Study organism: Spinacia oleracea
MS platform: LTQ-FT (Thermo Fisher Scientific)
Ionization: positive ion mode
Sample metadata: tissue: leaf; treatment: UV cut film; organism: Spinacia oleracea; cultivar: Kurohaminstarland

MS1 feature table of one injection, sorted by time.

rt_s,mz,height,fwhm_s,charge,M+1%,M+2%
1602,350.117,2.0e4,11,-,-,-
1602,614.279,2.0e4,14,-,-,-
1602,691.062,1.8e4,11,-,-,-
1602,779.279,1.4e4,11,-,-,-
1602,460.712,1.1e4,11,-,-,-
1602,921.405,9.9e3,7,-,-,-
1604,552.851,1.6e4,11,-,-,-
1604,394.897,1.0e4,29,-,-,-
1604,926.350,9.3e3,11,-,-,-
1604,551.854,8.7e3,20,-,-,-
1605,1123.682,3.0e4,49,-,-,-
1605,236.183,1.1e4,25,1,17,-
1607,1263.568,2.3e4,11,1,78,-
1607,1120.733,1.4e4,59,1,33,-
1607,502.586,1.3e4,15,-,-,-
1607,460.704,1.1e4,11,-,-,-
1607,308.001,9.8e3,11,-,-,-
1609,541.282,1.8e4,26,-,-,-
1611,614.287,2.1e4,6,-,-,-
1611,691.071,2.1e4,11,-,-,-
1611,552.860,1.9e4,11,-,-,-
1611,789.791,1.7e4,12,-,-,-
1611,394.905,1.4e4,9,-,-,-
1611,921.416,1.2e4,12,-,-,-
1611,1105.693,1.1e4,10,-,-,-
1613,394.902,1.4e4,10,-,-,-
1615,812.416,3.1e4,10,1,22,-
1615,503.337,2.3e4,10,1,38,-
1615,632.789,2.0e4,9,2,61,-
1615,957.472,1.9e4,9,1,57,-
1615,1284.592,1.7e4,9,-,-,-
1615,1275.096,1.3e4,9,-,-,-
1615,661.360,1.1e4,18,-,-,-
1615,680.768,1.0e4,10,2,99,-
1615,378.030,7.9e3,51,-,-,-
1617,502.588,1.3e4,6,-,-,-
1617,962.471,9.7e3,9,-,-,-
1617,1287.565,8.2e3,9,-,-,-
1619,653.136,2.5e4,8,-,-,-
1619,614.258,2.1e4,43,-,-,-
1619,609.146,1.5e4,8,-,-,-
1619,425.257,1.5e4,30,-,-,-
1619,460.696,1.3e4,12,-,-,-
1619,921.374,1.2e4,25,-,-,-
1621,552.835,1.9e4,30,-,-,-
1621,502.579,1.4e4,26,-,-,-
1621,368.560,1.2e4,10,-,-,-
1621,345.525,8.4e3,38,-,-,-
1623,691.049,2.1e4,18,-,-,-
1623,614.268,2.0e4,20,-,-,-
1623,789.767,1.7e4,16,-,-,-
1623,987.482,1.3e4,7,-,-,-
1623,921.390,1.2e4,12,-,-,-
1623,823.342,1.0e4,7,-,-,-
1623,368.564,9.3e3,31,-,-,-
1623,1189.569,9.3e3,13,-,-,-
1625,825.429,2.2e4,18,-,-,-
1625,1151.545,1.3e4,10,1,64,-
1625,460.704,1.2e4,21,-,-,-
1625,971.487,1.2e4,16,1,56,-
1625,610.212,9.2e3,30,-,-,-
1625,249.206,8.4e3,27,-,-,-
1627,236.184,2.7e4,43,-,-,-
1629,350.117,2.4e4,49,-,-,-
1629,308.001,1.0e4,20,-,-,-
1630,1382.030,1.2e4,36,-,-,-
1630,1103.108,1.1e4,9,-,-,-
1630,1102.856,1.0e4,7,2,168,-
1632,691.021,2.1e4,7,-,-,-
1632,614.240,2.1e4,9,-,-,-
1632,616.291,2.0e4,9,-,-,-
1632,552.818,1.8e4,17,-,-,-
1632,541.282,1.7e4,19,-,-,-
1632,789.733,1.6e4,13,-,-,-
1632,394.875,1.5e4,15,-,-,-
1632,502.563,1.5e4,9,-,-,-
1632,921.348,1.4e4,9,-,-,-
1632,425.248,1.3e4,9,-,-,-
1632,460.684,1.1e4,9,-,-,-
1632,1105.608,1.0e4,15,-,-,-
1634,236.184,2.2e4,11,-,-,-
1634,691.039,2.2e4,36,-,-,-
1634,789.752,1.6e4,40,-,-,-
1634,394.884,1.6e4,19,-,-,-
1634,425.260,1.4e4,19,-,-,-
1634,1386.627,1.3e4,8,-,-,-
1634,309.998,1.1e4,40,-,-,-
1634,612.210,8.8e3,39,-,-,-
1636,935.284,1.5e4,11,-,-,-
1636,308.001,1.2e4,18,-,-,-
1636,382.030,8.0e3,86,-,-,-
1638,266.233,9.7e3,31,-,-,-
1638,249.206,8.2e3,66,-,-,-
1640,469.354,1.4e4,35,1,35,-
1640,1124.686,1.4e4,35,-,-,-
1643,1103.530,3.1e4,9,1,57,20
1643,825.429,1.9e4,9,1,63,-
1643,933.212,1.6e4,14,-,-,-
1643,551.141,1.5e4,9,-,-,-
1643,1088.576,1.4e4,7,-,-,-
1643,1253.575,1.2e4,13,1,67,-
1643,1108.861,1.2e4,9,-,-,-
1645,1252.599,2.2e4,9,1,54,-
1645,957.471,1.9e4,9,-,-,-
1645,502.572,1.1e4,22,-,-,-
1645,921.363,1.0e4,11,-,-,-
1645,1109.145,1.0e4,7,-,-,-
1645,812.422,8.4e3,21,-,-,-
1645,1087.241,8.1e3,11,-,-,-
1645,939.206,7.9e3,9,-,-,-
1647,933.069,2.7e4,14,-,-,-
1647,691.031,1.9e4,12,-,-,-
1647,1087.411,1.7e4,16,3,245,-
1647,614.249,1.7e4,20,-,-,-
1647,1139.657,1.4e4,18,-,-,-
1647,541.282,1.3e4,14,-,-,-
1647,932.067,1.2e4,21,-,-,-
1647,460.690,8.9e3,29,-,-,-
1649,825.393,1.7e4,12,1,52,-
1651,260.546,1.7e4,7,-,-,-
1651,816.309,9.0e3,14,-,-,-
1651,816.057,8.9e3,12,-,-,-
1651,987.445,8.2e3,14,1,54,-
1652,236.184,2.3e4,23,-,-,-
1652,1070.958,1.6e4,15,-,-,-
1654,691.056,2.8e4,14,-,-,-
1654,614.267,2.5e4,15,-,-,-
1654,789.765,2.0e4,10,-,-,-
1654,552.848,2.0e4,12,-,-,-
1654,1105.664,1.8e4,12,-,-,-
1654,1382.054,1.6e4,16,-,-,-
1654,921.387,1.5e4,10,-,-,-
1654,394.892,1.5e4,14,-,-,-
1654,521.102,1.5e4,9,-,-,-
1654,502.590,1.5e4,7,-,-,-
1654,460.709,1.4e4,7,-,-,-
1654,368.567,8.4e3,19,-,-,-
1656,260.550,2.5e4,10,-,-,-
1656,1129.371,2.4e4,14,1,72,23
1656,520.588,1.7e4,10,-,-,-
1656,614.286,1.6e4,10,-,-,-
1656,614.294,1.3e4,12,-,-,-
1656,368.572,1.0e4,17,-,-,-
1656,327.747,9.1e3,9,-,-,-
1657,236.184,2.5e4,39,-,-,-
1657,691.064,2.5e4,9,-,-,-
1657,614.278,2.2e4,19,-,-,-
1657,552.855,1.9e4,12,-,-,-
1657,789.780,1.8e4,9,-,-,-
1657,425.275,1.3e4,10,-,-,-
1657,502.596,1.2e4,10,-,-,-
1657,460.714,1.1e4,26,-,-,-
1657,394.904,1.1e4,12,-,-,-
1657,345.061,1.0e4,12,-,-,-
1657,347.072,8.1e3,8,-,-,-
1659,1070.460,1.6e4,15,1,62,-
1659,309.998,1.1e4,24,-,-,-
1659,378.030,8.4e3,40,-,-,-
1661,425.263,1.4e4,26,-,-,-
1661,460.699,1.2e4,31,-,-,-
1661,1233.558,1.2e4,14,1,72,-
1661,839.372,9.1e3,21,-,-,-
1663,809.398,1.4e4,17,-,-,-
1663,839.410,8.8e3,7,-,-,-
1664,1120.557,2.6e4,7,-,-,-
1664,614.258,2.4e4,13,-,-,-
1664,552.832,1.7e4,32,-,-,-
1664,394.882,1.5e4,9,-,-,-
1664,460.695,1.3e4,34,-,-,-
1664,1382.034,1.3e4,33,-,-,-
1664,921.373,1.3e4,17,-,-,-
1664,932.207,8.8e3,15,-,-,-
1666,667.152,1.1e4,7,-,-,-
1668,541.282,1.5e4,26,-,-,-
1668,381.036,1.1e4,75,-,-,-
1670,503.338,3.1e4,12,1,23,-
1670,1089.514,2.9e4,8,1,49,-
1670,617.783,1.9e4,10,2,63,-
1670,825.429,1.5e4,13,1,52,-
1670,649.396,8.8e3,10,-,-,-
1672,552.839,1.9e4,26,-,-,-
1672,789.764,1.3e4,25,-,-,-
1672,460.703,1.1e4,34,-,-,-
1672,502.585,1.1e4,15,-,-,-
1674,616.291,2.2e4,8,-,-,-
1674,394.890,1.2e4,17,-,-,-
1674,425.266,1.2e4,17,-,-,-
1674,368.563,8.6e3,15,-,-,-
1674,266.233,8.0e3,15,-,-,-
1678,998.257,1.8e4,7,3,152,-
1681,600.296,2.2e4,15,-,-,-
1683,971.488,2.4e4,7,1,53,29
1683,861.510,2.1e4,9,1,42,-
1683,957.472,2.1e4,9,-,-,-
1683,691.032,2.0e4,11,-,-,-
1683,1121.536,1.7e4,7,-,-,-
1683,394.886,1.6e4,47,-,-,-
1683,503.338,1.4e4,9,-,-,-
1683,661.360,1.4e4,7,-,-,-
1683,502.575,1.3e4,11,-,-,-
1683,1105.647,1.3e4,38,-,-,-
1683,368.557,1.0e4,9,-,-,-
1683,309.998,9.6e3,15,-,-,-
1687,789.734,1.1e4,16,-,-,-
1689,913.480,1.4e4,9,1,43,-
1689,455.353,9.3e3,7,-,-,-
1691,691.018,1.5e4,13,-,-,-
1691,614.237,1.4e4,16,-,-,-
1691,551.353,1.3e4,33,-,-,-
1691,552.816,1.2e4,16,-,-,-
1691,308.001,1.2e4,11,-,-,-
1691,781.439,9.1e3,13,-,-,-
1691,394.866,8.2e3,9,-,-,-
1693,1307.594,2.3e4,9,1,66,-
1693,469.354,1.6e4,38,-,-,-
1693,1092.563,8.0e3,7,-,-,-
1694,614.225,1.3e4,9,-,-,-
1694,394.861,1.0e4,11,-,-,-
1694,425.234,9.6e3,9,-,-,-
1694,460.668,8.2e3,12,-,-,-
1694,921.328,8.1e3,9,-,-,-
1698,350.117,2.6e4,31,1,21,-
1698,541.282,2.0e4,35,-,-,-
1698,1139.657,1.8e4,23,1,59,-
1700,460.690,1.1e4,19,-,-,-
1701,309.998,1.1e4,11,-,-,-
1703,502.569,1.2e4,12,-,-,-
1703,810.623,1.0e4,8,-,-,-
1705,350.117,2.5e4,10,-,-,-
1705,1009.191,2.1e4,6,-,-,-
1705,1105.621,1.2e4,17,-,-,-
1705,394.876,1.2e4,33,-,-,-
1705,839.372,1.1e4,11,1,54,-
1705,1113.375,9.9e3,5,-,-,-
1705,252.549,8.4e3,6,-,-,-
1706,551.353,9.2e3,28,-,-,-
1708,823.377,2.3e4,26,1,47,-
1708,394.871,1.3e4,22,-,-,-
1708,425.245,1.2e4,33,-,-,-
1708,368.544,9.0e3,8,-,-,-
1708,810.458,8.1e3,20,3,97,-
1709,1382.010,1.4e4,17,-,-,-
1711,267.558,2.2e4,10,2,17,-
1711,614.246,2.0e4,20,-,-,-
1711,534.603,1.9e4,9,-,-,-
1711,552.823,1.5e4,40,-,-,-
1711,502.559,1.1e4,31,-,-,-
1711,425.246,1.0e4,10,-,-,-
1713,1077.467,2.0e4,10,2,97,-
1713,535.122,1.8e4,10,1,18,-
1713,394.881,1.5e4,10,-,-,-
1713,921.348,1.4e4,7,-,-,-
1713,381.036,1.1e4,34,-,-,-
1713,359.077,8.3e3,7,-,-,-
1715,1105.647,1.1e4,5,-,-,-
1715,309.998,1.1e4,22,-,-,-
1715,593.115,9.7e3,7,-,-,-
1718,614.270,1.5e4,20,-,-,-
1718,552.846,1.4e4,17,-,-,-
1718,308.001,1.2e4,39,-,-,-
1718,789.771,1.2e4,12,-,-,-
1718,394.891,9.7e3,12,-,-,-
1718,502.588,9.2e3,13,-,-,-
1718,1382.061,9.0e3,12,-,-,-
1718,921.397,8.7e3,15,-,-,-
1718,460.706,8.1e3,30,-,-,-
1720,425.267,9.4e3,15,-,-,-
1721,614.254,1.8e4,24,-,-,-
1723,1382.024,1.1e4,24,-,-,-
1724,614.234,1.0e4,13,-,-,-
1724,552.810,9.3e3,9,-,-,-
1724,502.557,8.1e3,9,-,-,-
1726,809.397,1.1e4,19,-,-,-
1728,541.282,2.1e4,29,-,-,-
1728,1009.243,1.9e4,7,-,-,-
1728,614.239,1.9e4,14,-,-,-
1728,971.452,1.4e4,24,1,52,-
1730,1009.575,1.7e4,9,-,-,-
1730,1009.912,1.0e4,7,-,-,-
1731,691.012,2.0e4,14,-,-,-
1731,789.724,1.6e4,14,-,-,-
1731,1202.026,1.1e4,7,-,-,-
1733,1105.634,1.1e4,24,-,-,-
1733,1204.628,1.0e4,9,-,-,-
1733,368.555,9.0e3,35,-,-,-
1733,1204.882,9.0e3,7,-,-,-
1735,691.035,1.9e4,35,-,-,-
1735,614.253,1.8e4,14,-,-,-
1735,789.748,1.6e4,76,-,-,-
1735,552.830,1.5e4,38,-,-,-
1735,460.693,1.3e4,36,-,-,-
1735,425.255,1.2e4,26,-,-,-
1735,502.574,1.2e4,43,-,-,-
1735,394.880,1.2e4,44,-,-,-
1735,309.998,1.1e4,9,-,-,-
1735,693.108,1.1e4,14,-,-,-
1735,612.210,1.0e4,155,-,-,-
1737,1042.894,1.1e4,13,-,-,-
1738,1426.654,1.5e4,11,-,-,-
1738,1277.585,1.2e4,7,-,-,-
1738,539.598,9.6e3,30,-,-,-
1738,359.733,9.3e3,35,-,-,-
1740,968.950,2.8e4,20,-,-,-
1740,460.694,8.3e3,14,-,-,-
1742,350.117,2.5e4,56,-,-,-
1742,692.537,2.3e4,7,-,-,-
1742,469.354,2.0e4,42,-,-,-
1742,816.124,1.3e4,20,3,74,-
1742,403.978,9.0e3,16,-,-,-
1744,1307.595,3.1e4,9,1,77,29
1744,692.824,2.0e4,18,-,-,-
1744,552.813,1.9e4,23,-,-,-
1744,692.680,1.6e4,21,-,-,-
1744,425.246,1.5e4,13,-,-,-
1744,460.680,1.3e4,25,-,-,-
1744,368.547,1.2e4,16,-,-,-
1744,1211.187,1.2e4,16,2,93,-
1744,693.110,1.0e4,16,-,-,-
1746,815.956,1.2e4,21,3,99,-
1746,359.734,1.0e4,27,-,-,-
1746,378.030,9.0e3,49,-,-,-
1746,818.413,8.9e3,33,2,77,-
1746,1210.934,8.3e3,13,2,132,-
1746,269.803,8.3e3,82,-,-,-
1747,236.184,2.5e4,73,-,-,-
1747,692.967,1.6e4,23,-,-,-
1747,381.036,1.0e4,40,-,-,-
1747,541.617,8.1e3,32,-,-,-
1749,309.998,1.0e4,16,-,-,-
1749,810.625,1.0e4,21,3,88,-
1749,394.867,9.6e3,5,-,-,-
1751,551.353,1.2e4,36,-,-,-
1751,921.342,1.2e4,16,-,-,-
1751,723.838,1.2e4,20,-,-,-
1751,1105.599,1.1e4,21,-,-,-
1751,844.278,9.9e3,18,3,77,-
1751,394.874,9.7e3,23,-,-,-
1753,843.975,2.9e4,20,-,-,-
1753,308.001,1.3e4,20,-,-,-
1753,723.981,1.2e4,21,-,-,-
1753,502.567,1.0e4,32,-,-,-
1753,852.475,8.0e3,9,-,-,-
1755,1012.771,3.0e4,18,1,35,-
1755,897.487,1.8e4,7,1,59,-
1755,1076.566,1.7e4,11,1,64,-
1755,439.358,1.6e4,7,-,-,-
1755,1059.540,1.5e4,7,-,-,-
1755,1012.569,1.2e4,16,-,-,-
1755,1277.583,1.2e4,7,1,54,-
1755,852.638,9.6e3,9,-,-,-
1755,1266.208,9.0e3,14,-,-,-
1756,425.243,1.1e4,12,-,-,-
1756,460.681,9.4e3,12,-,-,-
1758,1013.573,2.6e4,20,-,-,-
1758,845.145,1.8e4,21,-,-,-
1758,691.001,1.7e4,13,-,-,-
1758,552.804,1.3e4,18,-,-,-
1758,394.862,9.2e3,18,-,-,-
1758,460.672,8.7e3,29,-,-,-
1758,847.309,8.1e3,20,-,-,-
1760,921.364,1.3e4,85,-,-,-
1760,425.258,1.2e4,36,-,-,-
1762,812.420,1.1e4,58,-,-,-
1763,691.055,1.4e4,7,-,-,-
1763,789.772,1.3e4,7,-,-,-
1763,308.001,1.1e4,27,-,-,-
1765,381.036,1.1e4,13,-,-,-
1767,839.408,8.8e3,9,-,-,-
1769,1134.000,1.2e4,7,3,111,-
1771,607.131,2.4e4,9,1,24,-
1771,614.229,1.4e4,7,-,-,-
1772,1105.605,9.6e3,23,-,-,-
1772,819.416,8.3e3,12,-,-,-
1774,350.117,2.4e4,25,-,-,-
1776,921.370,9.7e3,14,-,-,-
1776,381.036,9.4e3,14,-,-,-
1776,502.577,9.0e3,9,-,-,-
1776,1105.637,8.8e3,9,-,-,-
1776,394.882,8.6e3,16,-,-,-
1776,425.259,7.9e3,7,-,-,-
1779,309.998,1.2e4,29,-,-,-
1779,691.061,1.2e4,5,-,-,-
1783,236.183,1.6e4,25,-,-,-
1783,552.810,1.4e4,20,-,-,-
1783,1381.979,1.2e4,22,-,-,-
1787,541.282,1.9e4,18,-,-,-
1787,308.001,1.0e4,7,-,-,-
1787,394.868,9.4e3,21,-,-,-
1787,347.077,8.5e3,7,-,-,-
1787,425.240,8.4e3,11,-,-,-
1788,502.554,9.8e3,11,-,-,-
1788,921.338,9.6e3,18,-,-,-
1790,614.245,1.7e4,71,-,-,-
1792,502.568,1.3e4,30,-,-,-
1792,425.255,1.1e4,28,-,-,-
1792,368.554,8.8e3,11,-,-,-
1794,460.680,1.0e4,29,-,-,-
1794,1105.595,9.9e3,13,-,-,-
1796,350.117,2.1e4,9,-,-,-
1797,394.874,8.0e3,7,-,-,-
